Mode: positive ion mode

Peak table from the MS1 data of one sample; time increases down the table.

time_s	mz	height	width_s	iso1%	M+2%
253	712.600	1.5e4	2	-	-
253	471.182	1.4e4	2	-	-
253	613.945	1.4e4	1	-	-
253	614.085	1.4e4	2	-	-
253	615.958	1.3e4	1	-	-
253	609.955	1.2e4	1	-	-
253	859.525	1.1e4	2	-	-
253	618.962	2.9e4	2	-	-
253	612.961	2.9e4	2	-	-
253	619.109	2.7e4	2	-	-
253	619.666	2.4e4	2	-	-
253	613.664	2.2e4	2	-	-
253	719.280	2.0e4	2	-	-
253	618.817	1.8e4	2	-	-
253	619.241	1.8e4	2	-	-
253	625.959	1.6e4	2	-	-
253	719.446	1.5e4	2	-	-
253	625.114	1.5e4	2	-	-
253	622.952	1.4e4	2	-	-
253	726.622	1.4e4	2	-	-
253	612.530	1.3e4	2	-	-
253	719.938	1.2e4	2	-	-
253	718.623	1.2e4	2	-	-
253	620.659	1.1e4	2	-	-
253	620.378	1.1e4	2	-	-
253	719.625	1.1e4	1	-	-
253	858.330	8.8e3	2	-	-
253	622.113	7.9e3	2	-	-
254	631.820	1.5e4	2	-	-
254	630.972	1.5e4	2	-	-
254	726.453	1.5e4	2	-	-
254	632.384	1.4e4	2	-	-
254	727.445	1.3e4	2	-	-
254	725.790	1.2e4	2	-	-
254	624.536	1.2e4	2	-	-
254	734.774	1.1e4	2	-	-
254	718.455	1.1e4	2	-	-
254	626.657	1.1e4	2	-	-
254	624.965	1.1e4	2	-	-
254	727.280	1.1e4	1	-	-
254	619.382	1.0e4	2	-	-
254	626.383	1.0e4	2	-	-
254	868.333	9.5e3	2	-	-
254	632.666	8.2e3	1	-	-
254	859.322	8.1e3	2	-	-
254	859.723	8.1e3	2	-	-
254	726.127	6.6e3	2	-	-
254	631.674	1.9e4	2	-	-
254	625.814	1.6e4	2	-	-
254	631.540	1.4e4	2	-	-
254	637.973	1.3e4	2	-	-
254	638.675	1.3e4	2	-	-
254	632.241	1.2e4	2	-	-
254	637.827	1.2e4	2	-	-
254	733.957	1.2e4	2	-	-
254	632.105	1.1e4	2	-	-
254	630.830	1.1e4	2	-	-
254	631.968	1.0e4	2	-	-
254	734.613	8.1e3	2	-	-
254	741.285	7.6e3	2	-	-
254	644.127	8.6e3	2	-	-
254	571.980	5.9e3	2	-	-
254	748.622	5.3e3	2	-	-
254	637.271	7.9e3	2	-	-
254	644.825	6.7e3	2	-	-
254	656.837	5.5e3	2	-	-
254	651.114	5.2e3	1	-	-
255	455.290	1.4e4	2	-	-
256	231.907	6.4e3	5	-	-
256	479.143	2.8e4	3	19	104
256	470.136	5.9e3	2	-	-
257	929.305	6.9e3	5	-	-
257	439.163	5.8e3	3	-	-
257	429.240	7.5e3	2	-	-
257	202.217	1.0e4	2	-	-
257	290.075	8.6e3	4	-	-
257	279.092	7.7e3	6	-	-
258	398.341	6.4e3	2	-	-
259	353.229	9.9e3	3	-	-
259	261.110	4.4e4	3	-	-
261	199.182	2.4e4	2	14	-
261	262.239	1.3e4	2	-	-
262	738.434	6.3e3	2	42	-
262	558.366	3.7e4	2	28	-
263	252.636	1.9e4	2	-	-
263	412.285	3.9e4	2	25	15
263	430.297	2.9e4	2	25	-
263	504.263	1.2e4	2	25	-
263	279.092	7.8e3	3	-	-
263	488.292	9.0e3	2	37	-
264	272.933	6.5e3	2	-	-
264	246.151	1.7e4	3	-	-
265	216.098	5.1e3	2	-	-
268	237.002	5.2e3	3	-	-
271	298.044	4.3e4	2	-	-
271	188.919	1.2e4	1	-	-
271	160.987	7.8e3	107	-	-
271	272.933	7.7e3	5	-	-
274	557.221	8.8e3	3	32	-
274	236.999	5.6e3	10	-	-
276	287.173	8.8e3	2	-	-
276	239.966	7.7e3	36	-	-
276	143.996	2.9e4	107	-	-
277	272.933	7.8e3	15	-	-
277	367.135	6.3e3	3	-	-
279	250.177	1.7e4	7	13	-
280	279.092	1.1e4	65	-	-
281	237.002	5.3e3	3	-	-
282	271.188	1.1e4	3	-	-
283	128.951	1.3e4	125	-	-
283	247.176	4.9e3	2	-	-
283	225.195	4.5e4	2	13	-
283	223.063	1.3e4	3	-	-
283	325.026	6.2e3	2	-	-
284	292.153	1.9e4	3	16	-
285	236.999	6.7e3	17	-	-
285	156.041	9.4e3	124	-	-
285	147.036	4.9e3	27	-	-
287	359.289	4.8e3	2	-	-
287	130.967	2.7e4	60	-	-
287	260.166	5.6e3	3	-	-
288	165.046	6.2e3	106	-	-
288	369.104	9.6e3	2	21	-
290	355.263	3.3e4	2	23	4
290	373.273	1.1e4	2	25	-
290	353.156	8.5e3	3	-	-
290	231.907	6.5e3	19	-	-
292	309.132	2.6e4	2	14	-
292	365.278	5.6e3	3	-	-
293	139.018	6.1e3	121	-	-
293	231.907	6.8e3	3	-	-
294	126.991	4.8e3	26	-	-
294	82.014	6.4e3	123	-	-
294	299.182	3.5e4	3	15	-
294	414.299	5.1e4	3	25	-
294	488.267	7.2e3	3	28	-
294	472.300	6.7e3	3	-	-
294	432.310	5.0e3	3	-	-
295	230.246	4.4e4	2	16	-
296	123.040	1.2e4	124	-	-
297	218.151	5.4e3	46	-	-
297	215.093	5.3e3	50	-	-
297	218.154	5.1e3	3	-	-
297	97.992	4.2e4	108	-	-
297	232.930	6.6e3	3	-	-
298	344.218	5.8e3	3	-	-
298	236.999	5.2e3	2	-	-
298	614.182	5.1e3	3	38	-
299	385.302	5.5e3	2	-	-
300	128.019	9.4e3	123	-	-
300	231.907	6.4e3	4	-	-
301	298.043	3.0e4	2	-	-
301	362.890	2.2e4	1	-	-
301	188.919	1.2e4	1	-	-
301	318.877	1.1e4	2	-	-
301	101.950	1.0e4	41	-	-
301	316.054	9.3e3	2	-	-
301	151.035	6.9e3	65	-	-
301	316.932	6.8e3	1	-	-
301	280.094	6.3e3	1	-	-
301	100.112	5.0e3	2	-	-
301	414.299	4.7e4	2	25	-
301	214.089	4.7e4	125	-	-
301	158.961	1.1e4	108	-	-
301	488.267	8.1e3	2	-	-
301	432.309	6.8e3	3	31	-
301	244.638	5.6e3	3	-	-
301	255.945	1.3e4	90	-	-
301	272.257	1.0e4	3	-	-
302	236.999	5.6e3	2	-	-
303	142.976	3.5e4	124	-	-
304	272.933	8.3e3	24	-	-
304	218.151	5.7e3	6	16	-
305	112.978	1.2e4	124	-	-
305	288.291	3.7e4	2	15	-
305	443.233	7.1e3	2	27	-
306	215.158	4.7e4	3	-	-
306	493.229	3.0e4	2	25	9
306	535.204	2.3e4	2	21	108
306	318.107	1.4e4	3	-	-
306	391.193	7.0e3	2	27	37
307	320.107	5.6e3	4	-	-
307	318.104	1.1e4	4	-	-
307	320.103	6.0e3	3	-	-
308	254.246	1.7e4	3	19	-
309	214.252	2.2e4	3	-	-
310	348.989	8.2e3	4	-	-
310	350.986	7.1e3	4	-	-
311	256.299	8.6e3	3	-	-
311	327.178	5.3e3	3	-	-
313	228.267	1.0e4	3	18	-
313	230.246	3.0e4	3	16	-
313	344.281	1.2e4	2	21	-
315	239.966	8.5e3	68	-	-
315	208.943	6.5e3	102	-	-
315	158.027	2.8e4	125	-	-
316	272.933	8.3e3	2	-	-
316	839.462	8.1e3	3	-	-
316	839.660	6.0e3	3	-	-
317	238.216	6.2e3	2	-	-
317	839.266	5.5e3	3	-	-
317	184.002	1.3e4	116	-	-
317	358.216	1.2e4	2	-	-
317	839.671	5.9e3	4	-	-
319	218.151	5.5e3	32	-	-
319	280.263	4.9e4	2	-	-
319	320.255	5.0e3	3	-	-
319	174.127	2.5e4	3	14	-
319	110.008	1.6e4	123	-	-
319	298.273	8.5e3	3	24	-
320	387.323	5.1e4	3	20	3
320	369.312	4.9e3	3	26	-
320	324.234	1.2e4	3	24	-
320	134.117	5.5e3	122	-	-
320	209.188	4.9e3	4	19	-
321	372.230	8.8e3	3	28	-
321	185.114	7.8e3	121	-	-
321	126.990	4.8e3	19	-	-
324	236.999	5.4e3	40	-	-
324	358.296	5.0e3	3	-	-
325	437.193	2.4e4	3	21	-
325	415.211	7.9e3	3	24	-
325	272.933	7.8e3	5	-	-
325	453.171	7.0e3	3	28	15
326	429.368	2.3e4	2	25	-
326	346.199	1.8e4	3	18	-
327	238.112	3.6e4	3	23	-
327	325.138	9.9e3	3	19	-
327	482.320	7.1e3	2	26	-
327	230.122	6.3e3	2	-	-
327	459.636	5.0e3	2	-	-
327	293.210	4.8e3	3	-	-
327	459.465	3.9e4	3	4	-
327	159.076	9.8e3	3	-	-
327	307.127	9.0e3	2	17	-
327	521.218	5.6e3	2	-	-
329	288.197	1.4e4	2	-	-
329	370.294	8.4e3	3	-	-
329	337.233	6.7e3	6	-	-
329	293.208	7.1e3	5	15	-
330	302.305	3.8e4	2	19	-
330	468.309	1.3e4	2	21	-
330	457.231	8.2e3	3	21	-
331	279.096	5.3e4	2	14	-
331	298.046	3.8e4	2	-	-
331	88.953	2.4e4	2	-	-
331	362.890	2.2e4	3	-	-
331	198.940	1.6e4	2	14	-
331	231.908	8.8e3	47	-	-
331	151.034	7.8e3	38	-	-
331	273.955	5.8e3	8	-	-
331	100.112	5.4e3	1	-	-
331	192.941	5.1e3	2	-	-
331	77.038	5.0e3	2	-	-
331	167.012	1.5e4	104	-	-
331	539.209	1.1e4	3	25	-
331	272.933	8.1e3	47	-	-
331	258.278	5.4e3	3	-	-
332	318.299	1.9e4	3	19	-
332	531.266	6.6e3	3	-	-
332	357.276	7.4e3	3	29	-
333	272.200	1.5e4	3	-	-
333	459.378	7.7e3	3	29	-
334	288.197	1.4e4	3	17	-
335	288.200	1.6e4	3	15	-
335	455.383	9.3e3	3	28	-
336	272.936	7.6e3	4	-	-
336	426.260	9.7e3	3	22	-
337	382.315	1.4e4	3	21	-
337	175.133	7.7e3	3	-	-
337	282.277	6.0e3	3	-	-
337	253.633	4.2e4	3	23	-
337	552.262	1.0e4	3	29	-
337	262.637	7.2e3	2	-	-
337	149.058	6.9e3	3	-	-
337	295.606	6.1e3	3	41	-
337	321.131	5.9e3	3	22	-
337	468.527	5.7e3	2	-	-
338	104.106	4.0e4	3	5	-
338	490.289	1.7e4	3	20	-
338	357.278	8.6e3	3	24	-
339	263.201	2.1e4	3	16	-
339	452.279	5.6e3	3	-	-
340	518.322	1.2e4	3	28	-
340	350.254	4.9e3	5	27	-
341	494.322	2.7e4	3	24	4
341	228.270	3.0e4	3	-	-
341	266.641	8.3e3	3	-	-
341	542.323	7.3e3	3	30	-
343	255.942	1.1e4	2	-	-
343	300.291	5.0e4	2	18	3
343	284.292	2.9e4	3	15	-
343	322.270	2.4e4	3	19	-
343	266.284	1.1e4	2	-	-
343	252.269	1.1e4	3	-	-
343	264.268	8.1e3	3	-	-
344	149.059	1.0e4	3	-	-
345	290.142	9.6e3	3	13	-
346	416.337	1.9e4	3	21	4
346	337.078	2.2e4	2	-	-
346	338.074	6.5e3	3	-	-
346	281.051	6.2e3	3	28	-
346	474.256	8.5e3	3	25	-
346	410.264	7.6e3	3	19	-
346	311.257	6.5e3	3	25	-
347	242.282	1.2e4	3	-	-
347	245.615	1.2e4	3	24	-
347	447.181	1.1e4	3	22	-
347	374.320	8.5e3	3	-	-
347	490.223	8.1e3	3	-	-
347	61.008	7.5e3	113	-	-
347	434.265	6.4e3	3	32	-
348	258.650	7.0e3	5	-	-
348	516.306	3.6e4	3	22	7
348	494.552	2.1e4	2	-	-
348	578.276	1.8e4	3	28	8
348	595.266	6.2e3	4	29	-
348	308.615	1.0e4	3	37	-
348	275.644	6.2e3	2	-	-
349	258.278	1.0e4	3	18	-
349	304.299	1.9e4	3	21	-
350	255.193	3.4e4	3	-	-
350	482.324	9.5e3	3	26	-
350	322.292	6.1e3	4	23	-
351	277.236	9.6e3	3	16	-
351	322.296	6.0e3	3	23	-
351	256.299	5.7e3	3	20	-
352	343.245	3.0e4	3	17	-
352	321.263	1.7e4	3	-	-
352	527.131	9.0e3	3	-	-
352	511.155	1.5e4	3	26	-
352	284.295	1.1e4	3	-	-
352	302.305	4.4e4	3	18	-
353	415.352	1.2e4	3	24	-
353	337.272	9.9e3	3	-	-
353	478.291	1.8e4	3	24	-
354	502.293	2.3e4	3	27	-
354	361.272	1.0e4	3	23	-
354	568.336	6.6e3	3	30	-
354	279.650	3.2e4	2	-	-
354	542.321	1.3e4	3	26	-
354	604.289	6.0e3	3	-	-
355	279.647	3.5e4	3	26	-
355	544.338	3.6e4	3	26	-
355	291.646	1.2e4	2	29	-
355	442.352	1.1e4	3	25	-
356	440.275	6.6e3	3	23	-
357	215.092	5.6e3	58	-	-
357	566.275	6.3e3	3	30	-
357	231.907	5.4e3	7	-	-
358	260.638	2.5e4	3	28	-
358	504.304	1.1e4	5	27	-
358	526.291	3.3e4	3	25	5
358	398.325	3.6e4	4	23	6
359	303.648	2.0e4	3	31	-
360	258.623	2.0e4	3	34	-
360	516.238	1.8e4	3	22	-
360	590.320	1.4e4	2	26	-
360	455.184	8.8e3	4	-	-
360	478.514	8.2e3	2	-	-
360	524.273	7.2e3	3	-	-
360	473.197	2.9e4	3	18	-
360	500.271	2.2e4	3	22	-
360	337.274	1.5e4	3	21	-
360	460.281	1.3e4	3	23	-
360	479.186	1.0e4	3	-	-
360	457.400	9.6e3	4	28	-
360	497.196	8.2e3	3	23	-
360	314.305	6.0e3	3	-	-
360	518.289	6.9e3	2	68	-
360	361.271	5.9e3	5	-	-
361	541.240	3.9e4	2	-	-
361	298.045	3.2e4	2	-	-
361	188.919	1.3e4	1	-	-
361	101.950	1.2e4	1	-	-
361	231.908	9.7e3	16	-	-
361	77.038	4.8e3	1	-	-
361	566.320	4.3e4	2	19	-
361	603.293	1.6e4	5	-	-
361	291.646	4.8e4	3	28	-
361	520.752	3.4e4	2	15	-
361	271.660	3.0e4	2	41	-
361	321.624	2.8e4	3	37	-
361	539.315	2.5e4	2	55	-
361	621.283	1.9e4	4	23	-
361	558.292	1.8e4	2	27	-
361	459.355	1.7e4	3	-	-
361	520.869	1.7e4	2	36	-
361	483.247	1.4e4	2	-	-
361	330.126	1.3e4	4	43	-
361	627.295	1.3e4	3	-	-
361	542.558	1.2e4	2	-	-
361	313.634	1.0e4	3	44	-
361	628.291	1.0e4	3	-	-
361	643.278	9.5e3	4	31	38
361	551.309	7.9e3	3	62	-
361	588.312	7.5e3	3	45	-
361	319.193	5.3e3	2	21	-
361	544.580	5.2e3	2	-	-
362	327.075	4.8e3	2	-	-
